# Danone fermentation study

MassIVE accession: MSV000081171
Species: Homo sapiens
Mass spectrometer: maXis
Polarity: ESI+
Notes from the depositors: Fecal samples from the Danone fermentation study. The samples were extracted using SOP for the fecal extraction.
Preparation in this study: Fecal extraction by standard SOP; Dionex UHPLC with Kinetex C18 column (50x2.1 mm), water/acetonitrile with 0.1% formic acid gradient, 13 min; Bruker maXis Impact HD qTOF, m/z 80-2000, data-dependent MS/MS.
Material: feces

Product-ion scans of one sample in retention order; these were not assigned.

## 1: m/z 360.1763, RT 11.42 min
abundant, 20-100%	163.0740, 314.8702
less abundant, 5-20%	105.0340, 111.1154, 149.0620, 164.0737, 289.8752, 296.8639, 335.3449
low abundance, 0-5%	238.8706, 249.8743, 249.9784, 265.1344, 272.8527, 306.8390, 332.8821, 341.8428, 358.2145

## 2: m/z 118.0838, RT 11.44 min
abundant, 20-100%	118.0841
less abundant, 5-20%	76.9313, 94.9428, 115.0522

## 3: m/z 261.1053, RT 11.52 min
abundant, 20-100%	261.1081
less abundant, 5-20%	105.0301, 136.9303, 167.1249, 180.8930, 186.9383, 191.0222, 191.1449, 201.9246, 204.9283, 205.9399, 208.9658, 213.9835, 218.9326, 227.1623, 248.8902, 256.9365

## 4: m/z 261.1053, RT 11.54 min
abundant, 20-100%	261.1093
less abundant, 5-20%	153.9234, 160.9396, 171.9867, 178.9476, 190.9587, 199.0386, 208.9305, 237.1062, 254.8282

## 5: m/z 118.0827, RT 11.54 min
abundant, 20-100%	118.0844
less abundant, 5-20%	94.9462

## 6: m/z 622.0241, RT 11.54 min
abundant, 20-100%	622.0297
less abundant, 5-20%	225.9280, 243.9389, 540.0035, 576.3543
low abundance, 0-5%	167.9359, 248.9101, 265.9588, 351.9743, 419.8222, 420.7836, 427.8545, 477.3726, 477.9820, 478.9586, 499.7345, 516.4034, 558.9119

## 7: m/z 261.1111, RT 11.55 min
abundant, 20-100%	261.1088
less abundant, 5-20%	105.0330, 136.9323, 156.0657, 188.1240, 213.9793, 234.9101, 237.8790, 243.1479, 249.0489, 252.8918, 255.9158, 256.9398, 256.9946
low abundance, 0-5%	222.9258, 236.9192, 238.8693

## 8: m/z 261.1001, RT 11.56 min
abundant, 20-100%	123.0432, 139.1126, 165.9147, 177.9606, 180.9654, 198.1832, 217.9662, 219.0309, 227.1650, 234.8583, 238.9468, 254.8708, 256.9475, 258.9225

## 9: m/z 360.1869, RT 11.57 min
abundant, 20-100%	163.0741
less abundant, 5-20%	105.0313, 164.0748, 314.8762
low abundance, 0-5%	105.0159, 141.9624, 149.0562, 262.8835, 277.1353, 279.8786, 288.8793, 296.8683, 303.8524, 329.3597, 332.8823, 338.8466, 350.3777

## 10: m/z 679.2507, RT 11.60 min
abundant, 20-100%	365.1339
less abundant, 5-20%	260.0574, 261.9102, 284.8691, 337.1023, 338.1130, 354.9406, 359.1873, 365.0359, 366.1401, 404.8028, 462.9013, 465.7939, 520.1863, 579.0571, 612.6684, 618.7836, 669.0138

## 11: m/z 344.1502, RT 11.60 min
abundant, 20-100%	163.0745
less abundant, 5-20%	105.0305, 164.0763
low abundance, 0-5%	196.8509, 318.2367

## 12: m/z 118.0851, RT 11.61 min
abundant, 20-100%	118.0854
low abundance, 0-5%	76.9296

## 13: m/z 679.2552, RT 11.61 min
abundant, 20-100%	337.1059, 365.1345
less abundant, 5-20%	149.0592, 150.0614, 208.9473, 337.0380, 338.1004, 366.1536, 381.9752, 479.0955, 501.2904, 554.7106, 567.4348, 567.8351, 598.5562, 603.2049, 630.6890, 632.7059

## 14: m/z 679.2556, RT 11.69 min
abundant, 20-100%	337.1045, 365.1356, 366.1350
less abundant, 5-20%	159.2004, 338.1110, 339.1246, 365.0997, 368.1564, 392.3134, 404.7842, 461.7620, 475.6733, 525.6627, 564.5023, 571.5919, 579.5638, 580.8239, 626.4382

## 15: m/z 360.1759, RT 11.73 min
abundant, 20-100%	105.0315, 163.0744
less abundant, 5-20%	164.0786
low abundance, 0-5%	89.0603, 151.0157, 218.0385, 218.8766, 230.9711, 231.1652, 249.8892, 252.9188, 260.1582, 272.8609, 297.0309, 314.8798, 334.3629, 350.8969, 356.8775

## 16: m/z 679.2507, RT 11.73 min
abundant, 20-100%	337.1078, 365.1360, 366.1410
less abundant, 5-20%	338.1067, 352.0940, 367.1430, 373.3016, 391.0918, 414.8365, 512.9556, 536.0200, 617.6946
low abundance, 0-5%	352.6884, 365.0531, 365.0855, 414.7809, 416.1108, 578.8990

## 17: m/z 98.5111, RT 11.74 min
abundant, 20-100%	87.0030, 96.0073
less abundant, 5-20%	80.9698, 86.0042, 88.0075
low abundance, 0-5%	96.9385

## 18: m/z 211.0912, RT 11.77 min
abundant, 20-100%	105.0336, 149.0589
less abundant, 5-20%	149.0367, 150.0608, 159.9496, 193.1235, 194.1155
low abundance, 0-5%	88.9656, 100.0473, 106.0350, 137.0943, 142.9735, 175.0951, 180.9934, 193.9431, 194.9896, 203.9471, 205.0354

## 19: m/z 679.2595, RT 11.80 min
abundant, 20-100%	337.1035, 365.1343, 366.1395
less abundant, 5-20%	204.0882, 338.1147, 375.2199, 495.9628, 497.2059, 521.7358, 538.6193, 560.7873, 569.6884, 574.7098, 591.6318, 606.6539, 618.8292
low abundance, 0-5%	404.7807, 544.8901

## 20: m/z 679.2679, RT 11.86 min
abundant, 20-100%	337.1055, 365.1373, 366.1411
less abundant, 5-20%	182.1165, 337.0693, 338.1107, 342.8570, 349.9169, 367.1555, 435.8311, 519.8904, 536.6979, 555.2238, 569.6802, 607.1379, 609.2886, 640.4724, 668.9258

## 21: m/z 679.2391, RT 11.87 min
abundant, 20-100%	337.1078, 365.1353, 366.1391
less abundant, 5-20%	106.0359, 149.0467, 338.1060, 363.2024, 365.0995, 370.7335, 396.7838, 423.7929, 454.9493, 481.8367, 490.9212, 541.3744, 588.8182, 602.3634, 637.6381

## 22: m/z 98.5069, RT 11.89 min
abundant, 20-100%	77.9962, 82.9824, 86.0029, 87.0012, 96.0091, 96.9973

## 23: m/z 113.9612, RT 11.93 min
abundant, 20-100%	90.9459, 108.9557, 113.9639
less abundant, 5-20%	100.9424

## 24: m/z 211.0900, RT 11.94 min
abundant, 20-100%	105.0323, 149.0590
less abundant, 5-20%	106.0346, 150.0604, 170.9135
low abundance, 0-5%	79.0505, 117.0703, 127.0747, 144.0007, 150.0101, 186.0094, 188.9263, 193.1208, 193.9088, 195.1245

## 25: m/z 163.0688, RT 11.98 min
abundant, 20-100%	105.0325
less abundant, 5-20%	90.9475, 118.9417, 119.0864, 119.9749, 127.0359, 135.8915, 151.0599, 155.0196, 160.0736

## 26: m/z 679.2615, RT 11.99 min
abundant, 20-100%	337.1014, 365.1349, 366.1407
less abundant, 5-20%	338.1055, 486.9498, 636.3033, 640.7773
low abundance, 0-5%	105.0317, 244.9661, 257.9028, 360.7567, 374.0499, 394.8371, 398.8630, 434.2147, 480.6600, 564.9731, 666.9253

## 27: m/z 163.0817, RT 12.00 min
abundant, 20-100%	105.0315
less abundant, 5-20%	77.0337, 91.0476, 139.9825, 154.9881

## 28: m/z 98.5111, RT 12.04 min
abundant, 20-100%	78.9820, 98.5103

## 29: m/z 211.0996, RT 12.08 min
abundant, 20-100%	105.0320, 149.0577
less abundant, 5-20%	77.0359, 106.0341, 113.0566, 150.0641, 156.9957, 170.8993, 170.9117, 184.1203, 188.9232, 191.9352, 193.9189, 203.0245
low abundance, 0-5%	169.0629, 185.9874, 190.0679, 193.1171

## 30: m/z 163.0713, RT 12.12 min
abundant, 20-100%	105.0314, 163.0742
less abundant, 5-20%	117.9710, 120.0798, 121.9543, 149.0618
low abundance, 0-5%	106.0373
